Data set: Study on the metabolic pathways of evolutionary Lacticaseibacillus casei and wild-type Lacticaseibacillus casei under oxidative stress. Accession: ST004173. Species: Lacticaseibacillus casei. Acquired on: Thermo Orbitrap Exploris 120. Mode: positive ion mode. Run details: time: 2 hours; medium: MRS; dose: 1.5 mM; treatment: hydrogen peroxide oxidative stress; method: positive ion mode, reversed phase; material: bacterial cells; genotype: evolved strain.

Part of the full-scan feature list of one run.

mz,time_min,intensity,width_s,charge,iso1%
292.103,0.63,7.8e6,2,1,12
230.113,0.63,7.5e6,2,1,10
264.108,0.63,6.8e6,3,-,-
290.076,0.63,4.3e6,3,2,23
296.098,0.63,3.4e6,3,-,-
247.140,0.63,2.7e6,3,-,-
414.045,0.63,2.1e6,4,-,-
376.146,0.63,2.0e6,3,-,-
75.026,0.63,1.9e6,2,-,-
239.114,0.63,1.8e6,3,-,-
235.165,0.63,1.1e7,2,1,10
88.076,0.63,9.8e6,1,-,-
244.140,0.63,6.2e6,2,1,10
229.129,0.63,5.6e6,2,-,-
145.049,0.63,4.7e6,4,-,-
186.616,0.63,4.1e6,2,2,18
231.623,0.63,4.1e6,2,2,27
372.224,0.63,3.4e6,2,-,-
259.171,0.63,3.0e6,2,2,34
339.139,0.63,1.9e6,3,-,-
386.240,0.63,1.8e6,2,-,-
338.156,0.63,1.8e6,2,1,38
543.132,0.63,1.8e6,3,-,-
178.071,0.63,1.7e6,4,-,-
209.103,0.64,1.3e7,2,1,13
235.092,0.64,9.6e6,3,1,9
490.177,0.64,8.7e6,3,1,24
203.102,0.64,7.7e6,2,-,-
325.113,0.64,7.6e6,3,1,17
390.162,0.64,6.0e6,3,1,19
432.171,0.64,5.8e6,3,1,19
187.071,0.64,5.2e6,2,-,-
193.623,0.64,4.1e6,2,-,-
603.153,0.64,4.0e6,3,-,-
221.113,0.64,4.0e6,3,-,-
527.158,0.64,3.4e6,4,-,-
462.182,0.64,3.0e6,2,-,-
271.151,0.64,2.3e6,2,-,-
193.611,0.64,2.3e6,3,-,-
294.640,0.64,1.9e6,2,-,-
